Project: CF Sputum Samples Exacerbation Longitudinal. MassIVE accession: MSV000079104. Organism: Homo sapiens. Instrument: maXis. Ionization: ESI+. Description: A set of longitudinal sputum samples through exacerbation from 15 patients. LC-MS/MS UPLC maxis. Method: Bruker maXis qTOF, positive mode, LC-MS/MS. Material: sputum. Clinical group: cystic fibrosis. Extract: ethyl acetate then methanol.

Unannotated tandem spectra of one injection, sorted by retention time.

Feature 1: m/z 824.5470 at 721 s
(129.992,401)
(136.116,342)
(158.959,394)
(158.978,322)
(164.041,421)
(226.953,683)
(301.155,375)
(347.186,394)
(351.012,421)
(352.901,795)
(362.925,322)
(377.969,348)
(379.910,381)
(420.889,453)
(425.128,335)
(430.919,933)
(469.931,322)
(485.135,388)
(504.833,315)
(577.847,453)
(648.571,460)
(697.492,335)
(698.506,427)
(756.562,999)
(757.572,710)
(769.473,329)
(786.196,329)
(821.597,355)

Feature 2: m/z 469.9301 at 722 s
(129.988,999)
(130.993,233)
(152.088,250)
(158.968,422)
(197.978,583)
(200.957,672)
(217.022,205)
(226.954,389)
(255.288,233)
(277.140,266)
(286.083,205)
(308.921,339)
(319.155,222)
(321.242,194)
(344.846,128)
(362.423,61)
(387.179,178)
(397.035,283)
(405.282,200)
(424.422,244)
(467.273,255)
(468.216,228)

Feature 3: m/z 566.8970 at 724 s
(120.988,22)
(158.966,429)
(159.965,28)
(198.123,23)
(200.951,32)
(222.940,22)
(226.954,999)
(227.957,86)
(230.924,23)
(236.243,21)
(238.141,24)
(252.271,24)
(264.272,122)
(264.321,26)
(268.299,28)
(282.289,46)
(294.944,21)
(298.920,26)
(328.336,21)
(355.219,26)
(362.931,22)
(367.923,23)
(371.907,24)
(420.883,29)
(430.912,31)
(435.257,22)
(435.893,29)
(507.533,24)

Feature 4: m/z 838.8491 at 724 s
(129.988,91)
(159.965,69)
(216.919,67)
(226.957,353)
(228.953,62)
(235.153,72)
(270.976,73)
(294.942,225)
(304.967,74)
(362.723,74)
(362.930,849)
(363.929,121)
(382.833,65)
(430.919,999)
(431.927,112)
(498.904,256)
(500.901,82)
(516.888,103)
(532.639,84)
(564.808,93)
(566.891,152)
(570.869,73)
(634.879,104)
(703.854,80)
(764.738,72)
(770.852,73)
(783.665,79)
(823.526,66)

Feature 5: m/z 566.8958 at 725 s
(129.985,68)
(135.011,35)
(146.985,39)
(158.967,433)
(159.969,39)
(160.970,41)
(161.019,39)
(183.098,35)
(191.176,48)
(226.955,999)
(226.990,34)
(227.957,114)
(228.956,53)
(264.278,93)
(265.279,39)
(266.282,39)
(268.306,54)
(282.277,39)
(285.121,45)
(295.019,45)
(298.923,38)
(300.916,47)
(366.897,36)
(391.259,39)
(466.559,40)
(470.855,51)
(486.389,38)
(502.903,52)

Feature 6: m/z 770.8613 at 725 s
(120.965,91)
(158.966,182)
(162.018,126)
(164.009,206)
(184.076,115)
(185.086,128)
(226.954,999)
(227.956,149)
(230.942,110)
(244.967,99)
(294.939,644)
(362.933,703)
(363.932,154)
(364.932,104)
(365.145,89)
(420.895,99)
(430.919,484)
(431.925,117)
(498.911,100)
(508.601,108)
(562.559,112)
(573.461,121)
(634.869,115)
(649.587,121)
(715.869,108)
(726.539,102)
(767.578,130)
(768.573,126)

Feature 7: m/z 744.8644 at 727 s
(160.966,381)
(184.080,335)
(197.983,364)
(226.956,999)
(240.194,289)
(336.933,774)
(361.269,399)
(362.928,595)
(401.942,722)
(402.958,294)
(403.957,323)
(404.913,681)
(405.920,294)
(406.956,283)
(430.915,659)
(437.257,381)
(465.223,375)
(469.934,445)
(470.943,277)
(472.911,612)
(472.945,341)
(476.878,306)
(543.019,341)
(605.560,664)
(610.871,358)
(675.501,300)
(675.581,393)
(701.469,306)

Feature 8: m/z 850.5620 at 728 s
(150.131,166)
(158.973,333)
(184.069,222)
(217.128,163)
(226.955,999)
(228.959,209)
(242.919,163)
(254.119,173)
(277.945,245)
(294.940,157)
(313.037,183)
(336.920,160)
(362.926,173)
(370.987,160)
(430.917,166)
(447.895,180)
(462.972,189)
(466.856,163)
(510.573,186)
(511.908,202)
(590.846,180)
(687.790,170)
(724.508,245)
(725.529,202)
(782.567,663)
(784.601,242)
(794.763,163)
(838.805,160)

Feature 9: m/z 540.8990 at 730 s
(129.990,195)
(135.005,266)
(137.060,121)
(158.964,252)
(162.939,129)
(197.978,129)
(198.961,110)
(200.955,999)
(202.962,123)
(226.954,156)
(226.976,176)
(227.972,135)
(254.281,167)
(265.962,170)
(266.980,143)
(270.990,129)
(316.947,154)
(339.222,115)
(356.887,206)
(370.270,118)
(436.504,93)
(438.914,148)
(454.108,96)
(474.338,184)
(478.329,96)
(500.278,93)
(538.484,107)
(539.269,112)

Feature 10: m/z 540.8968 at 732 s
(129.988,304)
(130.994,176)
(132.988,153)
(135.005,264)
(144.934,133)
(158.969,250)
(197.971,170)
(198.978,105)
(200.956,999)
(202.987,133)
(226.960,165)
(228.956,114)
(265.972,139)
(270.007,150)
(270.975,167)
(282.319,148)
(311.943,108)
(320.123,114)
(341.035,119)
(343.130,119)
(391.204,119)
(405.014,105)
(464.507,116)
(473.337,116)
(494.561,142)
(497.482,150)
(538.479,114)
(538.590,290)

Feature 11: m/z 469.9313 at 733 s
(116.055,288)
(118.970,199)
(129.988,999)
(146.982,246)
(148.048,136)
(158.965,701)
(172.117,256)
(173.126,251)
(177.095,235)
(197.104,235)
(197.986,267)
(200.954,821)
(208.948,335)
(226.943,288)
(230.933,94)
(265.966,350)
(267.062,220)
(269.115,314)
(399.239,261)
(466.439,110)
(467.837,89)

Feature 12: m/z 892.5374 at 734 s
(146.982,331)
(162.046,354)
(172.979,389)
(184.085,273)
(200.954,279)
(226.952,923)
(265.967,308)
(273.975,349)
(362.924,453)
(388.194,378)
(419.875,354)
(436.895,296)
(437.186,302)
(516.924,267)
(555.168,331)
(556.869,459)
(566.924,337)
(582.901,296)
(612.924,285)
(618.781,314)
(634.940,337)
(678.323,314)
(698.486,290)
(723.498,320)
(756.556,999)
(757.561,720)
(768.568,320)
(782.544,279)

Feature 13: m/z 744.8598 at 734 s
(135.003,299)
(158.962,271)
(226.951,999)
(243.940,250)
(265.967,429)
(268.968,261)
(336.891,423)
(336.929,977)
(362.931,266)
(401.952,282)
(403.941,266)
(404.925,646)
(406.958,277)
(421.242,293)
(430.932,456)
(472.903,798)
(474.954,739)
(498.905,386)
(540.901,521)
(605.561,402)
(606.559,277)
(608.879,597)
(611.013,266)
(675.294,266)
(675.589,380)
(677.618,271)
(742.518,299)
(742.687,288)

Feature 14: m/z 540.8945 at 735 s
(125.028,295)
(129.988,563)
(135.004,585)
(158.967,260)
(197.977,149)
(200.955,999)
(204.166,145)
(226.953,482)
(227.957,248)
(243.021,213)
(244.983,205)
(249.168,145)
(263.089,158)
(265.966,192)
(266.974,166)
(270.976,188)
(310.353,162)
(312.879,248)
(337.926,218)
(366.904,141)
(400.915,188)
(407.284,162)
(482.521,260)
(482.552,201)
(538.507,205)
(538.604,222)
(539.311,235)
(539.389,209)

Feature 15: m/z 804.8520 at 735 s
(158.968,404)
(226.954,999)
(227.948,202)
(243.953,206)
(265.964,184)
(270.989,195)
(294.949,184)
(350.080,234)
(362.930,184)
(394.893,198)
(406.951,202)
(425.091,209)
(430.923,364)
(440.910,252)
(469.927,166)
(498.914,177)
(532.864,238)
(558.822,198)
(601.849,198)
(624.895,213)
(635.316,252)
(638.863,198)
(667.522,202)
(702.883,267)
(715.826,256)
(737.630,224)
(786.693,188)
(802.561,292)

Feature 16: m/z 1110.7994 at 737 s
(226.957,999)
(255.943,207)
(294.937,263)
(402.938,211)
(420.875,198)
(430.922,331)
(459.890,194)
(485.214,263)
(521.177,194)
(566.880,349)
(634.885,409)
(702.882,474)
(703.854,215)
(756.543,241)
(770.861,650)
(772.955,211)
(784.590,198)
(808.568,237)
(836.841,215)
(838.855,250)
(840.005,207)
(893.784,224)
(896.791,228)
(905.604,198)
(976.210,215)
(993.555,250)
(1024.728,241)
(1035.408,289)

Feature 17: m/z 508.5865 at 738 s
(140.958,43)
(151.975,37)
(158.963,32)
(202.069,30)
(209.080,34)
(226.961,40)
(235.067,49)
(247.215,32)
(249.184,44)
(256.300,39)
(271.320,50)
(277.146,34)
(284.332,39)
(291.172,34)
(315.012,48)
(322.338,34)
(327.234,31)
(371.166,32)
(372.149,30)
(375.250,32)
(399.923,40)
(430.842,34)
(434.917,33)
(503.729,29)
(505.097,34)
(506.202,36)
(506.296,45)
(508.589,999)

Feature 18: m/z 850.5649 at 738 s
(125.023,357)
(146.980,351)
(148.980,327)
(158.968,527)
(184.075,484)
(190.153,315)
(197.980,303)
(198.981,394)
(200.956,484)
(226.952,745)
(244.921,424)
(265.965,400)
(307.959,375)
(362.924,388)
(375.929,291)
(431.003,285)
(473.922,406)
(511.932,351)
(514.881,375)
(594.882,285)
(644.347,303)
(651.866,315)
(782.312,309)
(782.578,999)
(783.576,381)
(783.693,297)
(784.580,357)
(785.576,297)

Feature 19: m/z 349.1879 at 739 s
(129.983,154)
(142.959,241)
(165.055,280)
(230.063,324)
(273.112,99)
(286.184,258)
(291.158,247)
(291.308,241)
(311.149,291)
(347.215,148)
(349.185,999)

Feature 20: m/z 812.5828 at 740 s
(135.104,95)
(146.984,98)
(150.129,999)
(151.132,223)
(158.964,92)
(184.077,245)
(200.955,227)
(207.999,134)
(226.955,373)
(244.949,84)
(265.966,218)
(270.986,138)
(336.935,444)
(338.965,90)
(362.931,190)
(401.949,160)
(404.912,196)
(406.972,84)
(409.186,96)
(430.927,119)
(469.950,95)
(474.946,126)
(537.931,90)
(593.912,96)
(608.949,86)
(782.569,108)
(808.588,165)
(810.599,105)

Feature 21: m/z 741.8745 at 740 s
(106.951,173)
(158.969,454)
(184.078,342)
(185.078,188)
(199.948,176)
(200.953,507)
(226.954,999)
(264.939,169)
(265.968,552)
(266.964,173)
(336.933,729)
(362.939,360)
(363.929,248)
(381.300,255)
(400.975,173)
(401.951,394)
(403.066,184)
(404.923,192)
(405.904,169)
(430.910,424)
(469.940,218)
(540.888,180)
(600.516,248)
(624.832,218)
(670.591,218)
(679.495,180)
(692.830,176)
(695.594,199)

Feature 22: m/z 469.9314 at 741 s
(90.977,448)
(129.988,999)
(130.994,376)
(135.004,496)
(146.980,408)
(158.967,807)
(197.970,743)
(200.951,440)
(225.076,424)
(226.952,871)
(237.046,208)
(245.076,400)
(261.021,200)
(264.975,536)
(265.026,376)
(266.971,240)
(298.915,232)
(301.259,440)
(308.162,448)
(311.300,456)
(320.119,288)
(333.121,352)
(334.940,320)
(349.195,408)
(372.111,192)
(403.230,296)
(467.307,431)
(467.544,288)

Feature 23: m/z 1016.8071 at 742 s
(226.954,999)
(294.937,482)
(363.925,307)
(379.922,324)
(401.944,352)
(430.910,295)
(461.949,301)
(480.168,290)
(494.556,284)
(508.578,324)
(566.904,449)
(586.389,358)
(605.910,500)
(608.885,397)
(673.925,386)
(676.878,437)
(693.852,358)
(708.857,324)
(716.924,324)
(746.939,318)
(758.564,307)
(772.529,290)
(807.590,318)
(831.398,380)
(833.792,346)
(855.761,307)
(857.823,335)
(959.876,318)

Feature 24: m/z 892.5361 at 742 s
(158.965,225)
(226.954,789)
(227.954,261)
(241.083,220)
(242.923,236)
(265.970,307)
(270.977,261)
(362.930,497)
(379.914,271)
(395.142,287)
(413.121,312)
(430.931,359)
(431.098,251)
(464.940,241)
(497.287,230)
(498.903,282)
(508.578,277)
(532.855,230)
(566.886,302)
(589.579,241)
(619.801,297)
(621.919,225)
(630.820,312)
(638.853,241)
(716.796,292)
(756.560,999)
(757.561,420)
(783.626,266)

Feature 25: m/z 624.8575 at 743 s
(90.975,212)
(149.023,261)
(151.125,248)
(200.954,433)
(208.948,225)
(216.924,769)
(217.952,203)
(218.922,190)
(226.953,999)
(230.930,274)
(241.281,265)
(249.165,225)
(255.291,195)
(269.297,256)
(270.986,230)
(282.321,225)
(294.944,274)
(311.290,256)
(345.249,217)
(423.091,208)
(436.944,300)
(491.935,195)
(493.561,208)
(511.563,221)
(521.600,265)
(557.378,212)
(559.523,212)
(622.122,217)

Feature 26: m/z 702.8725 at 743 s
(95.090,34)
(158.966,163)
(159.023,42)
(183.063,32)
(184.078,87)
(226.954,999)
(227.000,32)
(227.965,66)
(228.959,32)
(270.981,41)
(294.942,118)
(295.005,31)
(295.953,36)
(313.284,34)
(339.284,32)
(340.304,36)
(362.933,248)
(363.943,56)
(366.030,32)
(430.919,154)
(431.925,36)
(437.182,31)
(466.224,41)
(490.877,32)
(498.913,39)
(566.884,39)
(598.864,35)
(624.811,32)

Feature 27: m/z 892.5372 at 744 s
(90.979,297)
(130.001,279)
(145.971,270)
(158.965,474)
(189.057,265)
(224.965,218)
(226.954,474)
(271.979,297)
(311.090,214)
(362.922,283)
(380.954,242)
(401.964,209)
(420.916,260)
(431.925,311)
(434.888,223)
(478.086,265)
(537.916,349)
(580.893,279)
(670.638,279)
(673.888,232)
(706.851,214)
(755.607,237)
(756.552,999)
(757.572,432)
(808.580,237)
(814.499,423)
(821.551,251)
(881.965,316)

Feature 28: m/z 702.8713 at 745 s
(158.964,84)
(184.078,91)
(226.954,999)
(227.090,46)
(227.957,72)
(228.958,111)
(294.941,142)
(298.915,37)
(301.228,56)
(308.228,46)
(326.904,44)
(337.277,45)
(339.288,37)
(349.195,42)
(362.933,285)
(362.984,57)
(363.941,140)
(365.271,40)
(381.300,43)
(385.173,46)
(403.369,43)
(430.913,66)
(431.925,42)
(466.869,70)
(566.882,52)
(628.587,38)
(633.542,43)
(700.774,44)

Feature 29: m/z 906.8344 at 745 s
(67.018,169)
(150.136,187)
(158.968,330)
(226.954,913)
(227.956,161)
(259.121,149)
(270.976,195)
(296.953,190)
(362.929,508)
(369.199,144)
(430.920,999)
(431.111,161)
(453.167,161)
(497.904,149)
(498.904,861)
(540.860,184)
(556.857,155)
(565.106,141)
(566.892,445)
(568.897,215)
(571.863,164)
(608.846,164)
(634.883,577)
(650.528,161)
(702.838,169)
(757.558,141)
(768.529,152)
(774.550,152)

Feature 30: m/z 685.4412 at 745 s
(136.116,310)
(150.126,250)
(158.965,513)
(174.964,231)
(216.931,240)
(218.923,222)
(226.956,999)
(276.944,324)
(277.067,190)
(298.928,231)
(311.314,250)
(321.270,240)
(336.933,217)
(354.886,236)
(362.919,356)
(383.203,217)
(392.997,227)
(394.897,389)
(410.495,273)
(413.258,213)
(431.350,222)
(434.891,245)
(481.272,213)
(525.836,254)
(560.828,222)
(622.450,231)
(683.402,199)
(685.442,541)

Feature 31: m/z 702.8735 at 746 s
(132.988,40)
(150.128,33)
(158.964,111)
(159.965,37)
(184.081,85)
(216.925,33)
(218.917,44)
(226.954,999)
(232.930,31)
(242.941,31)
(244.977,37)
(273.290,31)
(294.943,106)
(295.949,33)
(337.286,45)
(339.296,56)
(362.932,224)
(430.920,105)
(474.958,32)
(542.880,36)
(546.871,33)
(556.101,33)
(561.530,38)
(562.564,41)
(586.861,38)
(632.540,33)
(647.899,33)
(679.864,41)

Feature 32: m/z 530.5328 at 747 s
(140.141,257)
(158.965,401)
(179.071,365)
(190.920,132)
(193.007,239)
(193.079,317)
(200.953,371)
(217.092,251)
(220.218,90)
(226.951,754)
(229.281,138)
(237.110,263)
(240.919,221)
(259.130,203)
(260.025,389)
(263.128,317)
(295.155,287)
(342.260,311)
(356.158,347)
(362.935,144)
(420.862,168)
(421.888,377)
(441.349,191)
(482.377,305)
(513.388,233)
(522.732,203)
(528.436,299)
(530.536,999)

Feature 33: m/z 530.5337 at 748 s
(120.988,254)
(190.928,164)
(226.953,649)
(235.141,200)
(237.113,209)
(242.088,232)
(267.062,159)
(279.101,186)
(284.917,191)
(330.891,263)
(335.319,109)
(342.268,173)
(397.237,277)
(424.402,195)
(473.294,236)
(475.309,154)
(509.355,86)
(528.308,304)
(530.534,999)

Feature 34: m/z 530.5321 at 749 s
(120.984,165)
(135.005,176)
(140.144,217)
(158.970,187)
(189.090,121)
(200.956,198)
(226.953,364)
(228.830,81)
(270.007,162)
(276.167,136)
(288.982,114)
(312.882,140)
(315.139,224)
(322.156,165)
(329.246,176)
(332.152,99)
(357.289,165)
(380.954,198)
(392.346,147)
(463.816,136)
(474.247,121)
(480.809,158)
(484.740,129)
(511.203,206)
(525.010,147)
(527.032,66)
(527.370,118)
(530.534,999)

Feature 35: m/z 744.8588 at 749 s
(119.007,308)
(135.011,273)
(200.956,273)
(226.953,591)
(265.960,412)
(268.964,263)
(270.979,517)
(336.935,557)
(362.932,537)
(401.945,239)
(404.922,557)
(430.923,323)
(431.934,259)
(445.010,288)
(454.049,288)
(469.176,259)
(470.957,293)
(471.952,259)
(472.906,999)
(474.940,497)
(494.357,298)
(540.894,676)
(540.961,348)
(605.558,393)
(605.565,567)
(645.196,268)
(655.846,278)
(708.487,303)

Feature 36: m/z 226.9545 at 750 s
(107.060,393)
(118.068,470)
(134.094,94)
(140.050,333)
(142.156,478)
(166.066,145)
(169.078,427)
(170.094,504)
(171.102,273)
(182.090,478)
(183.096,999)
(184.113,632)
(184.204,154)
(185.113,435)
(189.011,256)
(189.115,111)
(198.106,290)
(209.112,452)
(210.129,444)
(214.112,538)

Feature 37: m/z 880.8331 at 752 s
(158.969,428)
(217.102,420)
(227.957,404)
(242.927,500)
(402.954,428)
(420.895,444)
(430.911,999)
(469.940,777)
(474.939,507)
(533.535,420)
(537.918,436)
(540.902,833)
(543.961,420)
(566.900,428)
(567.872,428)
(591.494,484)
(605.923,650)
(608.883,745)
(610.932,412)
(673.912,516)
(744.494,460)
(778.775,476)
(782.568,547)
(809.616,468)
(810.579,436)
(812.809,476)
(877.704,444)
(878.570,436)

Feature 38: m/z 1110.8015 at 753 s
(69.022,418)
(226.949,863)
(242.922,418)
(294.932,545)
(362.988,608)
(430.920,726)
(459.920,545)
(460.957,472)
(546.829,545)
(566.365,427)
(591.499,645)
(596.310,454)
(633.161,454)
(634.886,799)
(702.861,999)
(702.873,654)
(704.847,490)
(725.127,536)
(754.607,536)
(756.554,663)
(770.869,427)
(772.897,463)
(783.576,463)
(784.579,418)
(840.316,699)
(969.792,481)
(1063.148,509)
(1107.136,527)

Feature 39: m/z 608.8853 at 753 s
(129.988,108)
(135.006,121)
(158.966,160)
(179.113,138)
(200.954,999)
(201.007,175)
(203.058,110)
(226.957,505)
(237.125,125)
(244.977,119)
(265.971,173)
(268.965,211)
(270.984,147)
(271.982,125)
(273.191,117)
(282.315,231)
(284.329,138)
(298.922,91)
(311.160,97)
(324.356,106)
(362.931,149)
(373.091,88)
(380.966,97)
(398.408,91)
(420.205,121)
(538.599,112)
(556.824,88)
(606.383,199)

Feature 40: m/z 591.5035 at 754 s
(134.999,297)
(137.060,369)
(158.964,212)
(160.966,297)
(191.071,345)
(200.956,242)
(216.928,454)
(226.951,623)
(230.932,315)
(252.968,369)
(271.113,309)
(276.938,206)
(307.952,339)
(320.964,248)
(338.870,236)
(362.930,242)
(366.905,339)
(387.246,303)
(420.891,230)
(457.345,266)
(525.299,315)
(531.363,224)
(587.532,315)
(588.559,291)
(589.414,400)
(589.459,242)
(589.550,236)
(591.507,999)

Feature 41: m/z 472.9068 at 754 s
(129.996,203)
(135.001,531)
(150.131,209)
(158.963,212)
(197.970,197)
(200.953,999)
(201.970,162)
(226.953,390)
(240.910,125)
(258.925,178)
(263.167,140)
(265.964,175)
(266.974,106)
(268.942,140)
(268.970,175)
(270.982,134)
(274.156,156)
(290.188,125)
(311.153,122)
(336.931,112)
(336.997,112)
(363.288,125)
(408.044,184)
(429.406,91)
(436.895,100)
(471.110,112)
(471.278,175)
(471.344,225)

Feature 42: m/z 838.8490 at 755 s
(135.001,89)
(158.967,136)
(172.119,86)
(176.071,89)
(188.038,90)
(200.959,87)
(226.954,346)
(227.964,87)
(232.071,83)
(284.947,80)
(294.939,125)
(329.170,81)
(333.209,92)
(334.929,80)
(336.930,104)
(362.018,80)
(362.931,765)
(364.939,81)
(430.919,999)
(431.920,148)
(498.909,321)
(566.888,148)
(634.885,95)
(772.324,80)
(775.436,80)
(779.648,81)
(783.604,100)
(793.619,78)

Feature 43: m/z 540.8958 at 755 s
(129.988,440)
(130.990,135)
(132.988,109)
(135.005,177)
(158.971,161)
(169.946,116)
(196.116,132)
(200.953,999)
(221.975,138)
(226.950,347)
(255.291,215)
(257.075,151)
(265.972,157)
(267.068,135)
(270.972,112)
(296.329,100)
(319.187,154)
(336.928,170)
(407.107,135)
(408.245,135)
(492.544,116)
(506.847,129)
(510.249,106)
(516.336,212)
(538.350,125)
(538.544,135)
(539.191,103)
(539.353,167)

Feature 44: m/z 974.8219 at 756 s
(226.954,990)
(270.976,263)
(294.933,245)
(362.928,660)
(394.043,245)
(420.916,250)
(430.920,669)
(447.929,250)
(484.885,321)
(498.901,486)
(566.903,843)
(567.889,334)
(612.605,780)
(613.611,268)
(614.615,285)
(624.846,250)
(630.622,852)
(631.635,999)
(632.614,384)
(634.882,361)
(636.906,259)
(702.874,361)
(757.589,250)
(774.848,281)
(782.564,317)
(792.705,236)
(954.719,410)
(955.740,272)

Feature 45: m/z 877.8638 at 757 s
(135.001,211)
(158.967,201)
(216.132,188)
(226.955,999)
(294.943,208)
(337.183,171)
(362.933,280)
(363.952,168)
(402.910,185)
(404.946,188)
(430.921,336)
(431.921,175)
(446.885,171)
(469.936,250)
(473.907,247)
(491.900,208)
(498.914,171)
(537.924,171)
(540.889,267)
(541.902,168)
(586.967,211)
(605.901,317)
(608.888,326)
(644.547,244)
(671.625,204)
(694.828,211)
(808.580,168)
(810.652,175)

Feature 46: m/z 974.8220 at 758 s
(158.967,458)
(216.937,154)
(226.954,999)
(265.276,296)
(266.272,198)
(362.934,620)
(378.929,151)
(419.211,195)
(430.918,804)
(498.913,313)
(502.899,160)
(566.898,269)
(600.599,148)
(612.607,272)
(630.627,553)
(631.626,429)
(632.641,245)
(634.882,239)
(658.759,192)
(669.226,165)
(676.857,180)
(702.886,201)
(749.841,216)
(760.797,168)
(782.587,180)
(794.729,183)
(955.732,301)
(969.853,163)

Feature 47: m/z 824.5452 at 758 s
(125.001,255)
(135.001,218)
(158.964,292)
(184.076,237)
(226.951,633)
(265.963,200)
(268.961,192)
(294.947,189)
(329.007,192)
(362.933,355)
(366.908,229)
(404.914,359)
(420.887,200)
(420.916,244)
(430.922,451)
(480.879,192)
(552.512,192)
(567.906,181)
(573.501,189)
(576.976,189)
(677.354,266)
(685.610,233)
(697.481,314)
(698.482,351)
(756.564,999)
(757.572,459)
(758.564,370)
(814.913,192)

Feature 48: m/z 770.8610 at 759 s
(98.985,69)
(157.996,47)
(158.966,60)
(164.011,47)
(184.077,114)
(195.002,49)
(218.917,47)
(226.954,999)
(227.960,71)
(228.971,49)
(230.948,60)
(243.944,62)
(294.942,162)
(295.953,46)
(314.995,47)
(343.318,47)
(347.954,45)
(362.931,604)
(364.970,56)
(395.316,52)
(430.919,278)
(431.938,69)
(455.849,50)
(498.910,63)
(643.527,99)
(660.825,48)
(708.465,47)
(767.823,127)

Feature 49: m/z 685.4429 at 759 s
(131.994,321)
(142.952,342)
(158.967,258)
(176.938,284)
(195.106,289)
(216.928,231)
(218.929,294)
(226.954,594)
(243.935,284)
(248.939,237)
(265.970,447)
(298.922,247)
(343.989,289)
(366.903,279)
(381.296,237)
(401.952,252)
(421.904,237)
(455.156,263)
(474.919,237)
(479.131,231)
(481.206,247)
(482.819,258)
(530.863,347)
(553.902,263)
(570.256,242)
(617.515,294)
(683.662,242)
(685.446,999)

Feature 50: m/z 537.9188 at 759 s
(107.085,188)
(129.989,491)
(134.025,184)
(135.001,225)
(148.002,160)
(158.965,778)
(197.976,852)
(200.955,999)
(221.975,123)
(226.953,225)
(226.979,213)
(231.063,106)
(254.296,172)
(265.967,430)
(278.148,213)
(282.319,201)
(317.202,176)
(358.031,205)
(366.900,160)
(378.918,197)
(399.279,225)
(467.208,90)
(483.541,164)
(486.697,197)
(493.574,274)
(499.286,135)
(535.309,311)
(535.495,192)

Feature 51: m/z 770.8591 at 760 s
(90.979,61)
(136.114,63)
(150.131,70)
(158.966,131)
(159.963,59)
(184.075,85)
(194.999,50)
(200.954,51)
(208.945,54)
(226.953,999)
(227.954,59)
(244.964,52)
(289.246,55)
(294.945,146)
(295.953,58)
(362.931,440)
(402.000,76)
(405.920,66)
(430.919,361)
(437.881,58)
(498.909,140)
(572.868,53)
(680.855,65)
(710.528,58)
(725.535,91)
(756.549,55)
(767.818,53)
(770.854,59)
